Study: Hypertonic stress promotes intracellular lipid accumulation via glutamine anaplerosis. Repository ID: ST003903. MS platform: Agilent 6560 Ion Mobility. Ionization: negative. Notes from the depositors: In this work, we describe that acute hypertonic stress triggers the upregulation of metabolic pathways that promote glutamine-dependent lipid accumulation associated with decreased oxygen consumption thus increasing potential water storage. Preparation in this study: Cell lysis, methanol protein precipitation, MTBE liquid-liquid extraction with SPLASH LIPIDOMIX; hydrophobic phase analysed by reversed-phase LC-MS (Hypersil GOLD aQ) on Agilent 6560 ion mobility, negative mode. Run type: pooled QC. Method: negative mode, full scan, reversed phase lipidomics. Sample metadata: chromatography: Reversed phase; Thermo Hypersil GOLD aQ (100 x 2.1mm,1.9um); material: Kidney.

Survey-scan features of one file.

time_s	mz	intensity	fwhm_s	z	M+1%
945	335.006	1.2e4	52	-	-
945	771.637	1.2e4	4	-	-
945	875.661	1.0e4	9	-	-
945	279.002	9.9e3	55	-	-
946	165.040	2.3e4	6	-	-
946	652.625	1.7e4	5	-	-
946	1031.065	8.1e3	33	-	-
947	313.078	2.5e4	6	-	-
947	1471.363	1.4e4	4	-	-
947	299.001	1.3e4	49	-	-
947	186.999	8.9e3	8	-	-
948	761.737	2.4e4	11	1	67
948	983.732	1.8e4	10	-	-
948	395.009	1.4e4	58	-	-
948	847.052	1.1e4	48	-	-
948	264.996	1.1e4	6	-	-
948	952.737	1.0e4	6	-	-
948	271.007	8.0e3	8	-	-
949	1191.780	2.2e4	23	1	68
949	1165.764	1.7e4	25	1	67
949	336.999	1.6e4	9	-	-
949	687.040	1.4e4	61	-	-
949	471.019	1.2e4	9	-	-
949	489.019	1.2e4	25	-	-
949	267.000	1.1e4	6	-	-
949	292.999	1.1e4	34	-	-
949	252.990	9.0e3	17	-	-
949	931.864	8.5e3	4	-	-
950	1035.763	1.5e4	12	1	67
950	263.003	1.2e4	90	-	-
950	411.013	1.2e4	111	-	-
950	311.169	1.2e4	36	-	-
950	1035.067	8.5e3	23	-	-
950	1049.064	8.2e3	12	-	-
950	1075.065	8.2e3	13	-	-
951	733.726	1.2e4	7	-	-
951	283.004	1.2e4	34	-	-
951	387.012	1.2e4	7	-	-
951	619.032	1.2e4	95	-	-
951	337.028	1.0e4	9	-	-
951	228.991	9.6e3	15	-	-
951	1021.067	8.8e3	41	-	-
951	1063.066	8.3e3	18	-	-
952	896.674	2.0e4	29	1	63
952	817.797	1.7e4	34	1	63
952	242.990	1.4e4	38	-	-
952	1012.771	1.4e4	10	1	73
952	1045.066	9.3e3	16	-	-
952	1015.065	8.9e3	37	-	-
952	1019.066	8.5e3	25	-	-
952	1057.071	8.1e3	13	-	-
953	814.633	2.4e4	8	1	51
953	333.008	1.4e4	57	-	-
953	495.019	1.3e4	47	-	-
953	349.008	1.2e4	7	-	-
953	325.003	1.2e4	34	-	-
953	220.985	9.1e3	10	-	-
953	1073.066	8.7e3	26	-	-
953	1055.071	8.6e3	20	-	-
953	1117.069	8.5e3	8	-	-
954	280.996	1.7e4	57	-	-
954	938.684	1.7e4	14	1	80
954	381.003	1.5e4	46	-	-
954	305.008	1.2e4	29	-	-
954	297.001	1.2e4	52	-	-
954	815.785	1.1e4	20	-	-
954	1011.065	9.7e3	35	-	-
954	1079.068	8.1e3	12	-	-
955	852.614	1.7e4	5	-	-
955	317.004	1.3e4	56	-	-
955	409.010	1.2e4	44	-	-
955	369.034	1.1e4	11	-	-
955	1007.065	9.2e3	38	-	-
955	995.066	9.2e3	38	-	-
955	251.003	9.2e3	8	-	-
955	1047.064	9.1e3	33	-	-
955	1041.071	8.9e3	25	-	-
955	1061.064	8.5e3	17	-	-
955	1053.069	8.4e3	25	-	-
955	1043.067	8.2e3	14	-	-
956	988.769	1.6e4	14	-	-
956	303.004	1.2e4	104	-	-
956	329.005	1.2e4	54	-	-
956	254.995	1.2e4	13	-	-
956	311.004	9.6e3	32	-	-
956	1039.070	9.1e3	31	-	-
956	859.813	8.3e3	6	-	-
956	1059.067	8.2e3	11	-	-
957	273.011	1.3e4	15	-	-
957	327.004	1.1e4	40	-	-
957	1037.070	8.3e3	33	-	-
957	1033.062	8.2e3	21	-	-
958	241.007	1.5e4	156	-	-
958	905.840	1.1e4	23	-	-
958	173.045	9.1e3	23	-	-
959	276.996	1.4e4	51	-	-
959	162.983	1.2e4	139	-	-
959	794.626	9.1e3	4	-	-
959	1029.067	8.9e3	31	-	-
959	271.191	8.3e3	9	-	-
960	144.992	1.9e4	449	-	-
960	176.998	1.3e4	141	-	-
960	255.004	8.6e3	18	-	-
960	1045.066	7.9e3	7	-	-
961	776.757	9.0e3	8	-	-
962	940.688	2.3e4	14	1	58
962	760.622	1.8e4	8	-	-
962	903.826	1.1e4	105	-	-
963	829.800	2.1e4	12	1	61
963	982.669	8.8e3	5	-	-
964	995.665	1.3e4	22	1	65
965	1687.363	1.2e4	8	1	105
965	800.670	1.2e4	17	-	-
965	806.765	8.5e3	9	-	-
965	818.801	8.5e3	15	-	-
965	313.238	7.8e3	7	-	-
966	1544.382	2.3e4	5	1	124
966	1543.382	1.5e4	4	-	-
966	1030.784	1.1e4	7	-	-
966	757.744	1.0e4	5	-	-
966	591.572	9.3e3	10	-	-
967	876.681	2.0e4	20	1	58
968	799.669	2.1e4	19	-	-
968	745.740	1.3e4	20	-	-
968	956.656	8.7e3	10	-	-
969	577.592	1.4e4	24	-	-
969	866.664	1.1e4	15	-	-
969	549.526	8.8e3	19	-	-
970	929.685	2.3e4	20	-	-
970	848.808	1.1e4	27	-	-
970	1644.341	9.6e3	4	-	-
970	862.826	9.2e3	5	-	-
970	635.630	8.1e3	15	-	-
971	896.640	1.3e4	4	-	-
971	891.832	9.2e3	20	-	-
971	215.092	7.9e3	9	-	-
972	1037.779	2.6e4	11	1	70
972	931.868	1.1e4	31	-	-
972	945.880	8.5e3	36	-	-
973	761.761	1.7e4	17	-	-
973	776.757	9.1e3	4	-	-
974	591.607	1.5e4	28	-	-
974	873.826	1.0e4	12	-	-
974	633.619	9.2e3	20	-	-
975	708.652	2.5e4	7	1	48
975	863.653	1.2e4	17	-	-
975	461.022	1.0e4	9	-	-
975	1063.794	8.2e3	6	-	-
976	273.016	1.1e4	8	-	-
976	155.071	9.7e3	39	-	-
976	218.988	8.1e3	6	-	-
977	887.841	1.6e4	32	1	75
977	773.773	1.5e4	12	-	-
977	807.046	1.1e4	7	-	-
977	347.008	1.1e4	51	-	-
978	1014.787	1.5e4	14	1	75
979	680.656	2.1e4	6	-	-
981	803.782	1.7e4	12	1	56
981	369.004	1.6e4	70	-	-
981	962.758	1.1e4	5	-	-
982	280.993	1.7e4	7	-	-
983	313.078	2.1e4	6	-	-
983	165.040	2.0e4	6	-	-
983	1618.401	1.4e4	4	1	155
983	283.005	1.1e4	29	-	-
983	229.144	9.1e3	11	-	-
983	663.631	8.7e3	27	-	-
984	1244.920	1.5e4	151	-	-
984	409.012	1.2e4	27	-	-
984	335.006	1.2e4	15	-	-
984	260.999	9.4e3	13	-	-
984	219.004	9.0e3	25	-	-
984	1075.064	8.1e3	22	-	-
985	495.018	1.3e4	28	-	-
985	327.001	1.1e4	7	-	-
985	369.034	1.0e4	5	-	-
985	775.770	8.8e3	8	-	-
985	1016.801	8.7e3	5	-	-
986	271.191	8.5e3	13	-	-
987	305.006	1.3e4	27	-	-
987	816.581	1.2e4	65	-	-
987	222.999	9.7e3	53	-	-
987	790.551	8.5e3	8	-	-
988	243.005	9.9e3	24	-	-
988	259.118	8.6e3	42	-	-
989	812.653	1.2e4	6	-	-
989	267.005	1.1e4	20	-	-
989	187.000	1.0e4	19	-	-
990	722.668	2.5e4	8	1	52
990	875.843	2.2e4	15	1	60
990	345.005	1.5e4	85	-	-
991	273.009	1.4e4	27	-	-
991	1006.782	1.3e4	30	1	74
991	968.769	8.6e3	4	-	-
992	337.001	1.5e4	19	-	-
992	1037.787	9.6e3	6	-	-
993	964.774	2.3e4	11	1	66
993	369.008	1.6e4	15	-	-
993	751.044	1.3e4	441	-	-
993	266.988	1.2e4	20	-	-
